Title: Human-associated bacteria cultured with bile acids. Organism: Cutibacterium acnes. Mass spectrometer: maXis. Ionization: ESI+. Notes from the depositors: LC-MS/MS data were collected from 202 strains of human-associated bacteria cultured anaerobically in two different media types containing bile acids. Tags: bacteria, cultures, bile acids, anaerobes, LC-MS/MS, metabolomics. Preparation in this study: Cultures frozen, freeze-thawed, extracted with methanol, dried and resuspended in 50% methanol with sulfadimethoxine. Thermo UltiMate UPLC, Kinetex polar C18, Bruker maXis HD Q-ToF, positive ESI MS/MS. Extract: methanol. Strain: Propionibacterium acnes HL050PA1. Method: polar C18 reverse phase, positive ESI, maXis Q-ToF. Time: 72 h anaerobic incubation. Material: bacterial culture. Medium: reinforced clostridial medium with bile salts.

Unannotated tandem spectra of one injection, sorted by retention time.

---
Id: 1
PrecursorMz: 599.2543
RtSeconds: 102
mz: [203.1040, 333.1440, 430.2282, 343.1323, 285.1274, 188.0874, 252.1092, 171.0779, 112.0912, 287.1346, 351.1582, 334.1447, 186.0962, 313.1165, 481.1081, 228.0729, 314.1217, 300.1828, 244.0977, 191.0757, 394.2102, 504.5594, 198.0931, 305.0683, 112.0373, 284.1671, 469.2451, 197.1267]
intensity: [100, 46, 42, 41, 39, 27, 25, 24, 24, 21, 21, 21, 20, 19, 19, 18, 17, 17, 15, 15, 14, 14, 14, 13, 13, 13, 13, 13]

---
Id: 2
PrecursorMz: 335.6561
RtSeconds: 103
mz: [110.0701, 86.0940, 120.0795, 132.1023, 127.0480, 127.0901, 268.1339, 187.1434, 111.0697, 235.1135, 198.1743, 157.0947, 249.1710, 191.0793, 293.0520, 287.0731, 297.1620, 185.1655, 84.0818, 260.9403, 226.0503, 253.1221, 321.0413, 191.1061, 244.0812, 129.1009, 226.0874, 255.0742]
intensity: [100, 29, 25, 22, 21, 20, 19, 18, 16, 15, 15, 13, 13, 13, 13, 12, 12, 12, 12, 11, 11, 11, 11, 11, 11, 10, 10, 10]

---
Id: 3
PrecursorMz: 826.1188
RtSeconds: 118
mz: [622.0290, 188.0714, 623.0322, 205.0963, 189.0736, 146.0584, 539.9996, 206.1036, 159.0922, 624.0324]
intensity: [100, 39, 13, 12, 8, 3, 2, 2, 2, 2]

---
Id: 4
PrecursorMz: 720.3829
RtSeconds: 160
mz: [360.1931, 263.1391, 361.1951, 216.1222, 279.1713, 264.1431, 307.1656, 229.1560, 297.1807, 315.1914, 362.1981, 666.3484, 180.1024, 86.0965, 234.1332, 527.2812, 323.1732, 120.0812, 341.1853, 195.1132, 277.1527, 198.1122, 251.1733, 249.1594, 343.1868, 325.1783, 101.0696, 280.1721]
intensity: [100, 26, 21, 9, 7, 6, 6, 5, 5, 5, 5, 4, 4, 3, 3, 3, 3, 3, 3, 3, 3, 2, 2, 2, 2, 2, 2, 2]

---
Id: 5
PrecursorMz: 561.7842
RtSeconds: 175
mz: [136.0757, 217.1331, 235.1438, 230.1149, 263.1398, 245.1291, 430.7181, 137.0796, 431.2192, 527.2944, 120.0784, 229.1558, 244.1299, 502.2668, 148.0756, 236.1423, 218.1377, 252.0972, 365.2236, 185.0892, 309.1565, 387.2028, 264.1426, 147.0765, 119.0533, 110.0730, 361.1971, 129.1011]
intensity: [100, 51, 45, 16, 13, 13, 12, 9, 9, 7, 6, 5, 5, 5, 5, 4, 4, 4, 4, 3, 3, 3, 3, 3, 3, 3, 3, 3]

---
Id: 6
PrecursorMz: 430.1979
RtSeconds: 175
mz: [380.6647, 430.1958, 381.1644, 310.1608, 310.6612, 199.1810, 330.1367, 169.1353, 296.1638, 407.6972, 287.1608, 260.1413, 102.0552, 311.1566, 270.1289, 170.0592, 371.6501, 311.6611, 358.2166, 381.6637, 380.1729, 209.0896, 251.1275, 86.0969, 423.1923, 365.6725, 411.1098, 373.1961]
intensity: [100, 68, 33, 25, 12, 12, 10, 7, 7, 6, 6, 5, 4, 4, 4, 4, 4, 4, 4, 4, 3, 3, 3, 3, 3, 3, 3, 3]

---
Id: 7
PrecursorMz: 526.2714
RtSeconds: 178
mz: [229.1551, 399.2027, 155.0815, 313.1549, 371.1624, 183.1490, 230.1565, 245.1299, 361.1765, 343.1638, 341.1517, 217.1347, 425.2161, 407.1798, 216.1227, 286.1763, 86.0957, 383.2333, 315.1623, 372.1624, 344.1674, 280.1178, 199.1421, 171.1524, 120.0775, 371.2105, 342.1574, 127.0860]
intensity: [100, 23, 22, 19, 18, 17, 15, 15, 15, 14, 14, 13, 13, 11, 11, 11, 10, 10, 10, 8, 8, 8, 8, 8, 7, 7, 7, 7]

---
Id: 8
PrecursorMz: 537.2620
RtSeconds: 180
mz: [313.1557, 495.2364, 229.1559, 361.1769, 216.1270, 495.7405, 182.1168, 510.2473, 150.0913, 510.7479, 315.1719, 405.2129, 343.1660, 198.1072, 214.0854, 136.0755, 280.1270, 325.1683, 156.0714, 334.1875, 127.0887, 180.1036, 379.1847, 537.2544, 342.1550, 470.2166, 496.2442, 383.2203]
intensity: [100, 70, 65, 59, 57, 57, 50, 50, 50, 47, 43, 40, 40, 34, 34, 34, 30, 27, 26, 26, 26, 26, 24, 24, 24, 22, 21, 19]

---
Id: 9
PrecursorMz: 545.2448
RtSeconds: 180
mz: [263.1393, 407.6764, 464.2197, 360.1885, 503.7270, 428.6817, 518.2275, 244.1294, 503.2229, 461.6830, 229.1547, 519.2433, 464.7177, 527.2382, 447.1794, 453.1980, 358.1424, 462.1866, 392.6576, 86.0953, 509.2147, 476.7179, 413.1705, 413.6720, 485.2278, 331.1593, 392.1482, 364.1368]
intensity: [100, 83, 68, 65, 65, 56, 55, 53, 52, 45, 44, 40, 39, 39, 38, 36, 36, 36, 34, 33, 33, 30, 28, 28, 28, 28, 28, 26]

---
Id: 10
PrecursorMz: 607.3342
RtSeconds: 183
mz: [230.1137, 337.2241, 213.1608, 365.2160, 185.1644, 213.0868, 183.1494, 217.1345, 231.1176, 136.0760, 245.1301, 594.3309, 155.0832, 399.2056, 133.0617, 581.3462, 232.1187, 338.2293, 86.0944, 252.1354, 261.1224, 408.1934, 269.1623, 211.1429, 376.2245, 562.2640, 159.0909, 388.1824]
intensity: [100, 24, 17, 17, 13, 11, 11, 11, 11, 10, 7, 7, 6, 6, 6, 6, 6, 6, 5, 4, 4, 4, 4, 4, 3, 3, 3, 3]

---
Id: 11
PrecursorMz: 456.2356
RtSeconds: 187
mz: [136.0752, 235.1437, 439.1946, 263.1389, 137.0756, 405.2050, 325.1668, 292.1309, 219.1500, 383.2261, 120.0817, 440.1957, 217.1337, 251.1410, 247.1483, 116.0706, 169.0989, 230.1719, 351.1571, 300.1716, 248.1555, 286.1705, 337.6821, 352.6689, 393.1736, 384.2345, 318.1797, 276.0540]
intensity: [100, 37, 12, 10, 8, 8, 7, 7, 7, 6, 6, 6, 4, 4, 4, 4, 4, 4, 3, 3, 3, 3, 3, 3, 3, 3, 3, 3]

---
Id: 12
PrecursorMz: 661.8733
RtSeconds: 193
mz: [245.1135, 86.0956, 246.1162, 397.2447, 583.3280, 120.0820, 496.3153, 298.1782, 555.3274, 342.1814, 199.1096, 584.3218, 566.3077, 247.1241, 398.2411, 455.2540, 148.0592, 296.1966, 596.2714, 233.1258, 391.2003, 87.1038, 550.9590, 602.0410, 200.1100, 201.1209, 497.3240, 593.3740]
intensity: [100, 19, 14, 14, 13, 13, 13, 10, 10, 9, 8, 8, 8, 7, 7, 6, 6, 6, 6, 5, 5, 5, 5, 5, 5, 5, 5, 5]

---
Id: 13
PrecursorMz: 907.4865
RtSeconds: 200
mz: [344.1816, 583.3255, 227.1031, 869.4667, 584.3279, 887.4709, 644.0002, 588.2994, 345.1816, 834.4290, 682.3887, 342.1798, 296.1997, 615.3260, 159.0903, 326.1708, 156.0997, 870.4550, 871.4756, 614.8290, 472.2379, 804.4223, 729.8898, 734.3623, 414.2397, 757.9662, 486.2636, 230.1142]
intensity: [100, 43, 26, 25, 16, 12, 12, 12, 12, 10, 10, 10, 9, 9, 8, 8, 8, 7, 7, 7, 7, 7, 7, 7, 7, 7, 7, 7]

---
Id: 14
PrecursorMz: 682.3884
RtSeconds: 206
mz: [360.1905, 340.1643, 361.2015, 453.2434, 226.1182, 263.1340, 296.1994, 173.1306, 653.3613, 120.0832, 425.2547, 526.2189, 169.1353, 518.6307, 126.0583, 522.2646, 621.3250, 395.2663, 680.3724, 264.1432, 326.2124, 225.1134, 540.2919, 640.3666, 654.3595, 357.1980, 680.3326, 679.3516]
intensity: [100, 52, 37, 34, 25, 24, 24, 20, 20, 18, 18, 16, 16, 16, 16, 16, 16, 16, 15, 15, 15, 14, 13, 13, 13, 12, 12, 12]

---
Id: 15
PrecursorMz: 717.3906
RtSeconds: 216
mz: [508.2762, 245.1123, 86.0993, 409.2016, 480.2783, 583.3336, 342.1764, 584.3299, 381.2060, 215.1369, 399.7076, 310.1337, 268.2040, 585.3250, 197.1309, 510.2873, 209.0940, 229.1536, 349.2019, 509.2786, 216.1481, 296.1948, 436.7189, 607.3455, 98.0564, 682.3854, 155.1134, 169.1329]
intensity: [100, 59, 50, 46, 45, 39, 36, 29, 25, 25, 22, 21, 21, 21, 19, 18, 17, 17, 16, 16, 16, 16, 16, 16, 15, 15, 14, 14]

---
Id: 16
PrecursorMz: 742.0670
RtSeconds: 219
mz: [200.1392, 666.0168, 666.3621, 183.1153, 437.2010, 155.1191, 141.1038, 497.2604, 344.1815, 455.2591, 170.1358, 213.0861, 667.0112, 474.7457, 666.6841, 228.1363, 227.1004, 505.2821, 485.2996, 633.6912, 572.8146, 422.2714, 229.1643, 373.1916, 736.6231, 516.2225, 475.2521, 538.2461]
intensity: [100, 80, 41, 32, 22, 22, 21, 20, 19, 19, 17, 17, 17, 16, 16, 15, 15, 15, 15, 14, 13, 13, 12, 12, 12, 12, 12, 12]

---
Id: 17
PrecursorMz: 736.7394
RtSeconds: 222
mz: [200.1395, 475.2444, 622.0255, 228.1353, 620.3568, 474.7473, 344.1795, 115.0372, 155.1203, 245.1125, 202.1204, 638.3596, 169.1351, 141.1047, 467.2723, 666.0218, 208.1132, 426.2278, 356.2007, 227.1048, 558.7890, 583.3125, 660.3714, 360.1995, 475.7490, 531.3100, 585.3289, 676.8034]
intensity: [100, 47, 32, 28, 27, 27, 24, 22, 22, 22, 21, 21, 21, 19, 18, 18, 17, 17, 16, 16, 16, 16, 16, 16, 15, 15, 15, 15]

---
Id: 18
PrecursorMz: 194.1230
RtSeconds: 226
mz: [135.0447, 107.0480, 166.1105, 146.9806, 113.9588, 93.0443, 124.1108, 98.0589, 97.9901, 170.9072, 76.0306, 133.0672, 136.0487, 192.0573, 151.9371, 108.0509, 150.1042, 94.8711, 162.8956]
intensity: [100, 67, 12, 10, 8, 7, 7, 6, 6, 6, 5, 5, 5, 5, 5, 5, 5, 5, 4]

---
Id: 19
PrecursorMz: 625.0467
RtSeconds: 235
mz: [622.0295, 623.0322, 540.0070, 477.9902, 558.0197, 475.9946, 393.9700, 415.9725, 455.9862, 413.9761, 331.9529, 541.0067, 291.9385]
intensity: [100, 17, 14, 5, 4, 3, 3, 2, 2, 2, 2, 1, 1]

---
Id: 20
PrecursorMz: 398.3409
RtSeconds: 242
mz: [398.3395, 115.9635, 322.1433, 133.9719, 144.9897, 170.9075, 176.8898, 300.9030, 149.0103, 83.0618, 239.0817, 189.0728, 224.0285, 243.9386, 274.9812, 379.8858, 125.0891, 131.9728, 146.9959, 181.0037, 270.9597, 313.9824, 154.0888, 229.1565, 265.0818, 315.1260, 148.0751, 255.0050]
intensity: [100, 23, 10, 10, 10, 9, 9, 8, 8, 8, 8, 8, 7, 7, 7, 7, 7, 7, 7, 7, 7, 7, 6, 6, 6, 6, 6, 6]

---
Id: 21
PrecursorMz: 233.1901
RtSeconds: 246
mz: [233.1884, 217.1611, 187.1192, 149.0183, 100.9891, 75.9202, 152.0326, 107.0818, 162.0419, 116.9945, 190.9691, 194.9515, 168.0166, 92.0572, 131.0001, 184.1319, 155.0832, 133.1024, 145.9501, 188.9645, 107.0462, 151.0074, 86.0963, 144.0595, 218.1670, 84.9592, 190.0980]
intensity: [100, 31, 12, 11, 11, 11, 11, 10, 10, 9, 9, 9, 9, 9, 9, 9, 8, 8, 8, 8, 8, 8, 7, 7, 7, 6, 5]

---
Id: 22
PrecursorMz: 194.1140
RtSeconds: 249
mz: [135.0452, 107.0489, 190.9654, 77.0369, 107.0843, 136.0504, 150.0886, 141.0234, 140.9530, 79.0522, 91.0533, 85.9624, 190.0732, 109.0587, 188.9449, 149.1040, 160.0997, 112.9925, 137.0971, 108.0530]
intensity: [100, 66, 17, 11, 11, 9, 8, 7, 7, 7, 7, 6, 6, 6, 6, 5, 5, 5, 5, 5]

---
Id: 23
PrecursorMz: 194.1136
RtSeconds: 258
mz: [135.0440, 107.0492, 136.0462, 105.0690, 92.0214, 98.9736, 98.0571, 191.9404, 192.0870, 109.1035, 153.0206, 191.0582, 97.0456, 119.0091, 98.9861, 119.0831, 153.1383, 136.9492]
intensity: [100, 30, 29, 11, 7, 7, 6, 6, 6, 6, 6, 6, 6, 5, 5, 4, 4, 3]

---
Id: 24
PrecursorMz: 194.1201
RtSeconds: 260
mz: [135.0436, 107.0499, 136.0470, 108.0506, 152.0781, 134.0582, 93.0576, 154.0731, 192.1370, 105.0420, 134.9385, 132.9007, 178.8812, 152.9035, 183.0308, 92.0485, 109.0489, 123.0637, 106.8803, 136.1008, 158.9660]
intensity: [100, 45, 16, 8, 7, 6, 6, 6, 6, 5, 5, 5, 5, 5, 5, 4, 4, 4, 3, 3, 3]

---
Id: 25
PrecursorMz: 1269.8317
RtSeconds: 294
mz: [861.5474, 862.5510, 453.2605, 863.5499, 454.2615, 856.5355, 857.5361, 864.5576, 880.5601, 471.2725, 879.5571, 659.8686, 844.5336, 855.5218, 858.5350, 843.5499, 787.5060]
intensity: [100, 49, 14, 11, 4, 4, 4, 3, 2, 2, 2, 2, 1, 1, 1, 1, 1]

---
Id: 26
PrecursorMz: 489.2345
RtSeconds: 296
mz: [465.2575, 447.2384, 431.2747, 429.2321, 453.2556, 483.2571, 80.9475, 466.2583, 433.2440, 355.2687, 448.2390, 411.2213, 434.2484, 108.0924, 227.1437, 393.2149, 225.1668, 135.1190, 489.2322, 167.1083, 456.2446, 375.2131, 402.2116, 454.2556, 441.8229, 308.9591, 243.0905, 393.1610]
intensity: [100, 71, 66, 30, 30, 27, 22, 20, 19, 12, 12, 12, 10, 9, 9, 9, 8, 8, 8, 8, 8, 7, 7, 7, 7, 7, 7, 7]

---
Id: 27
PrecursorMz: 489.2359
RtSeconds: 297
mz: [465.2519, 447.2411, 80.9475, 453.2559, 411.2157, 429.2337, 431.2829, 483.2606, 433.2352, 466.2534, 454.2586, 393.2095, 82.9444, 159.1150, 432.2827, 102.9709, 179.0383, 213.1626, 365.7758, 431.2462, 343.1349, 484.2696, 225.0657, 328.8773, 456.2472, 200.1467, 111.0891, 338.2629]
intensity: [100, 69, 50, 43, 40, 39, 31, 28, 25, 22, 17, 15, 15, 14, 11, 11, 11, 11, 11, 11, 10, 10, 10, 9, 9, 9, 9, 9]

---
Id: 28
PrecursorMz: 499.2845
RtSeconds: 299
mz: [453.2564, 454.2648, 153.1367, 320.8737, 471.2709, 450.2395, 161.9848, 312.9308, 392.7904, 292.9723, 401.6980, 434.2342, 438.7303, 410.1825, 426.2529, 131.0013, 160.9230, 301.1452, 400.3045, 106.0384, 427.5043, 147.0007, 280.8982, 414.0739, 178.0666, 379.1222, 430.2545, 199.1502]
intensity: [100, 25, 11, 10, 8, 8, 8, 8, 8, 7, 7, 7, 7, 7, 7, 7, 7, 7, 7, 6, 6, 6, 6, 6, 6, 6, 6, 6]

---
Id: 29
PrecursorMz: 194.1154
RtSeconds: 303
mz: [135.0441, 107.0498, 164.1446, 108.0840, 80.9933, 98.0620, 82.9414, 131.0010, 146.9757, 180.1115, 194.1150, 147.0937, 177.0055, 192.1138]
intensity: [100, 60, 10, 8, 8, 8, 7, 6, 6, 6, 6, 5, 5, 5]

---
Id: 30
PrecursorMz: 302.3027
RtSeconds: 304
mz: [302.3060, 260.9424, 141.0722, 217.0095, 204.1091, 156.0609, 272.9182, 206.9210, 132.9331, 134.9385, 280.9326, 136.9582, 285.0111, 137.1099, 194.9071, 198.9817, 80.9479, 180.0366, 262.9270, 192.9491, 251.1212, 208.9201, 284.3022, 159.0489, 138.9459, 245.9130]
intensity: [100, 14, 13, 11, 11, 11, 10, 10, 9, 9, 9, 9, 9, 9, 9, 9, 8, 8, 8, 8, 7, 7, 7, 7, 7, 6]

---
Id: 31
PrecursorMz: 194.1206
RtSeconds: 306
mz: [135.0438, 107.0498, 136.0472, 191.9990, 186.9272, 98.0623, 170.0100, 151.9889, 184.9767, 151.0995, 153.0244, 140.9529, 178.9270, 156.1597, 116.0029, 123.9650, 107.1447]
intensity: [100, 32, 12, 10, 9, 8, 7, 7, 7, 7, 5, 5, 5, 5, 5, 5, 3]

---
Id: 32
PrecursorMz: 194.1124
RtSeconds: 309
mz: [107.0486, 135.0439, 194.1133, 151.0582, 131.0583, 108.0518, 167.9097, 80.9894, 101.9523, 177.0217]
intensity: [100, 92, 27, 13, 13, 9, 5, 5, 4, 4]

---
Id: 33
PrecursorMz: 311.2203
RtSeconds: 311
mz: [311.2224, 242.9471, 309.1398, 122.1036, 149.0119, 254.8850, 145.0477, 174.9152, 298.9551, 234.9347, 231.2092, 218.9134, 266.9958, 219.0398, 110.0715, 209.1195, 265.0804, 143.0851, 224.9762, 158.9254, 215.1793, 186.9187, 163.0149]
intensity: [100, 13, 13, 12, 11, 10, 10, 10, 10, 9, 9, 9, 9, 9, 8, 8, 8, 8, 8, 7, 7, 6, 5]

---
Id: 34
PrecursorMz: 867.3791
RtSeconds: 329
mz: [453.1673, 454.1708, 455.1706, 390.8794, 539.2805, 234.9912, 290.8700, 368.8910, 340.9630, 537.7826, 532.9156, 756.9751, 140.0671, 615.0596, 158.9689, 177.0861, 175.1263, 363.7852, 635.1028, 784.7188, 260.0200, 678.9700, 616.7214, 733.3142, 758.0891, 451.0782, 453.3370, 616.8995]
intensity: [100, 46, 18, 8, 8, 7, 7, 7, 7, 7, 6, 6, 6, 6, 6, 5, 5, 5, 5, 5, 5, 5, 5, 5, 5, 4, 4, 4]

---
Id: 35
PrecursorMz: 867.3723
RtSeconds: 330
mz: [453.1658, 454.1728, 455.1679, 437.1889, 374.9338, 456.1729, 629.4731, 338.7205, 80.9470, 660.2073, 384.8492, 813.8624, 158.9685, 190.9695, 337.2356, 489.0085, 248.1016, 425.3072, 737.7749, 336.0959, 399.8494, 660.8156, 729.4869, 833.3160, 293.1706, 457.1904, 181.0207, 489.1898]
intensity: [100, 42, 13, 5, 4, 4, 3, 3, 3, 3, 3, 3, 3, 3, 3, 3, 2, 2, 2, 2, 2, 2, 2, 2, 2, 2, 2, 2]

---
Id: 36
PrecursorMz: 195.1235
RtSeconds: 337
mz: [135.0445, 107.0475, 102.9751, 119.9611, 112.0402, 127.0111, 149.0158, 170.9620, 141.9736, 95.0865, 140.0420, 98.0588, 141.0563, 195.1222, 151.1273, 181.0659, 77.0360]
intensity: [100, 34, 13, 12, 12, 11, 11, 11, 10, 10, 9, 8, 8, 7, 7, 6, 5]

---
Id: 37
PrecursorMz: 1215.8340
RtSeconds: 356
mz: [823.5396, 824.5435, 825.5480, 829.5543, 431.2599, 437.2609, 826.5490, 830.5585, 432.2582, 827.5350, 449.2576]
intensity: [100, 53, 15, 12, 6, 4, 3, 2, 2, 2, 1]

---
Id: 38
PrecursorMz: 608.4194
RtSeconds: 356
mz: [357.2796, 449.2577, 358.2855, 431.2467, 467.2676, 450.2635, 359.2877, 339.2661, 468.2736, 432.2492, 599.4152, 147.1159, 421.2773, 275.2000, 394.2653, 403.2674, 149.1309, 243.2127, 261.1843, 229.1967, 215.1799, 451.2634, 161.1312, 433.2537, 412.2786, 340.2787, 385.7605, 321.2553]
intensity: [100, 32, 27, 16, 14, 8, 5, 5, 4, 4, 3, 3, 3, 3, 3, 3, 3, 3, 3, 2, 2, 2, 2, 2, 2, 2, 2, 2]

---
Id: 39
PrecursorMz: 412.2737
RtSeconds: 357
mz: [357.2786, 358.2833, 149.1321, 147.1189, 339.2656, 215.1790, 163.1495, 395.2266, 275.2031, 221.1564, 135.1180, 175.1507, 249.1916, 187.1445, 99.0476, 203.1450, 121.0982, 101.0599, 243.2086, 109.0996, 357.2169, 95.0851, 263.2086, 257.2274, 151.1133, 159.1197, 181.1220, 150.1380]
intensity: [100, 26, 11, 9, 8, 8, 8, 7, 6, 6, 6, 4, 4, 4, 4, 4, 4, 3, 3, 3, 3, 3, 3, 3, 3, 3, 3, 3]

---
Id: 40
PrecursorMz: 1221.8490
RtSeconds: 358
mz: [829.5556, 437.2640, 830.5601, 824.5455, 825.5466, 831.5618, 438.2678, 826.5566, 823.5445, 828.5323, 439.2738, 827.5397, 832.5627, 455.2754, 757.5237, 755.5212, 432.2783, 450.2624, 627.8807, 775.5505, 830.4591, 627.3904, 758.5176, 833.5062, 825.0518, 431.2596]
intensity: [100, 79, 53, 20, 18, 16, 12, 7, 6, 4, 4, 4, 3, 3, 2, 2, 2, 2, 1, 1, 1, 1, 1, 1, 1, 1]

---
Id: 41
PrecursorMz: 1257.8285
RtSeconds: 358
mz: [473.2413, 475.2398, 474.2439, 865.5326, 867.5330, 866.5280, 476.2432, 477.2426, 829.5667, 851.5305, 438.2712, 415.2836, 861.4895, 831.5688, 863.4435, 830.5723, 808.5746, 863.5051, 437.2673, 473.1750, 672.8589]
intensity: [100, 33, 25, 8, 6, 6, 3, 3, 3, 2, 2, 2, 2, 2, 1, 1, 1, 1, 1, 1, 1]

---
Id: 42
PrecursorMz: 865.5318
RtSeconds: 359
mz: [473.2390, 474.2394, 437.2629, 475.2317, 415.2843, 476.2415, 438.2674, 199.1736, 310.6717, 82.9441, 647.1679, 755.3221, 473.1745, 569.2332, 627.4001, 626.3696, 655.2172, 649.1960, 696.9678, 145.0032, 403.2556, 470.1884, 477.2405, 619.2222, 776.0625, 852.5363, 255.0645, 90.9751]
intensity: [100, 37, 25, 23, 14, 9, 7, 7, 6, 6, 6, 5, 5, 5, 5, 5, 5, 5, 5, 4, 4, 4, 4, 4, 4, 4, 4, 4]

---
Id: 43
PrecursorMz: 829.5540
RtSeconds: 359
mz: [437.2623, 438.2669, 437.1905, 829.5508, 757.5052, 357.2765, 433.2827, 415.2820, 617.8748, 439.2026, 827.5330, 826.5345, 175.1561, 625.2375, 415.3607, 440.2708, 621.3857, 758.4424, 91.0554, 450.2878, 455.2861, 678.1115, 188.1111, 614.3876, 630.3831, 773.5209, 438.2014, 449.2472]
intensity: [100, 37, 22, 10, 7, 6, 6, 4, 4, 4, 3, 3, 3, 3, 3, 3, 3, 3, 2, 2, 2, 2, 2, 2, 2, 2, 2, 2]

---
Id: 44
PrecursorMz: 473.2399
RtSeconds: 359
mz: [80.9470, 437.2689, 415.2848, 431.2476, 413.2346, 82.9457, 449.2554, 438.2732, 396.2289, 395.2409, 203.1911, 202.1633, 406.9822, 420.2487, 405.1942, 212.1238, 134.1026, 117.9984, 404.2315, 456.2442, 430.3081, 147.1125, 382.9962, 449.7337, 115.0368, 426.8355, 432.9884, 471.0998]
intensity: [100, 50, 48, 44, 26, 25, 22, 18, 18, 16, 15, 11, 11, 11, 11, 11, 10, 10, 10, 9, 8, 8, 8, 7, 7, 7, 7, 7]

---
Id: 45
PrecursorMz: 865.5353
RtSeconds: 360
mz: [473.2438, 475.2356, 474.2464, 80.9477, 437.2634, 415.2954, 693.1602, 635.1060, 821.0029, 476.2366, 703.1324, 433.2866, 784.1238, 430.2891, 457.3344, 713.6795, 707.1206, 705.1823, 433.2380, 467.2583, 541.2210, 627.8843, 416.2909, 568.2415, 609.1822, 472.0697, 551.1702, 161.0193]
intensity: [100, 41, 39, 32, 12, 12, 11, 10, 9, 9, 9, 8, 8, 8, 8, 7, 7, 6, 6, 6, 6, 6, 6, 6, 6, 5, 5, 5]

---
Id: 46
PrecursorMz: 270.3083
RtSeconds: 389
mz: [186.2191, 212.0836, 137.1326, 95.0822, 161.1347, 149.0832, 85.0969, 145.0719, 111.0798, 163.0746, 188.2284, 80.9469, 102.1258, 87.0384, 134.9021, 134.1049]
intensity: [100, 39, 34, 32, 31, 30, 30, 30, 28, 24, 23, 23, 21, 19, 17, 14]

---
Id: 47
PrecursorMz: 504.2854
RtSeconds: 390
mz: [237.1043, 311.1722, 211.1224, 238.1041, 255.1135, 312.1775, 344.8004, 256.1136, 320.8573, 428.1844, 213.0915, 209.0236, 501.3545, 184.1148, 240.2350, 451.2158, 194.0922, 136.0459, 220.0850, 256.1886, 437.4377, 206.1158, 184.8815, 302.8588, 348.2143, 254.8697]
intensity: [100, 69, 30, 26, 23, 20, 16, 13, 13, 12, 11, 11, 11, 9, 9, 9, 8, 8, 8, 8, 8, 7, 7, 7, 6, 5]

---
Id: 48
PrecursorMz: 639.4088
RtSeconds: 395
mz: [639.4063, 158.9644, 595.3593, 176.9964, 200.9609, 556.2960, 178.0849, 436.0554, 230.9606, 535.3041, 353.2595, 242.8563, 200.1066, 370.0583, 595.1727, 321.3197, 228.8771, 184.8909, 334.8614, 636.3970, 440.9328, 263.8679, 288.1533, 309.1685, 310.9124, 637.3312, 391.8531, 391.2031]
intensity: [100, 16, 8, 8, 7, 7, 7, 7, 7, 7, 7, 6, 6, 6, 6, 6, 6, 5, 5, 5, 5, 5, 4, 4, 4, 4, 4, 3]

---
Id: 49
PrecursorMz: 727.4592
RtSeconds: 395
mz: [727.4587, 252.8757, 320.8609, 200.9522, 257.0260, 658.3882, 238.9344, 556.9967, 315.1928, 273.0709, 299.9905, 390.8946, 186.0852, 161.0176, 449.2174, 414.2856, 240.0260, 295.8940, 303.1545, 377.2545, 509.2326, 578.9893, 340.9100, 386.8475, 725.1948, 437.2667, 687.1398, 183.1015]
intensity: [100, 14, 14, 13, 8, 6, 6, 6, 6, 5, 5, 5, 5, 5, 5, 5, 4, 4, 4, 4, 4, 4, 4, 4, 4, 4, 4, 4]

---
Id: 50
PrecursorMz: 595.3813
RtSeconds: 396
mz: [595.3849, 592.3417, 83.0875, 409.1193, 523.2814, 346.8122, 335.1642, 252.8801, 200.9559, 418.9871, 556.2963, 158.9705, 242.9482, 340.2536, 128.9636, 291.1513, 309.0934, 111.0426, 414.7701, 290.9556, 351.1387, 592.3010, 407.2346, 593.3494, 269.0977, 186.8877, 322.8701, 514.3442]
intensity: [100, 24, 11, 11, 11, 9, 9, 8, 8, 8, 8, 7, 7, 7, 7, 7, 7, 7, 7, 7, 6, 6, 6, 6, 6, 5, 5, 5]

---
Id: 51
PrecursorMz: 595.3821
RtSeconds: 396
mz: [595.3785, 592.3431, 184.8897, 593.3459, 393.9330, 158.9684, 560.3757, 169.0658, 252.8788, 275.1212, 313.3298, 346.7981, 509.2756, 591.9847, 377.2497, 554.0159, 258.9170, 524.9525, 291.1346, 501.1417, 310.9201, 540.3603]
intensity: [100, 18, 15, 11, 6, 6, 6, 5, 5, 5, 5, 4, 4, 4, 3, 3, 3, 3, 3, 3, 3, 3]
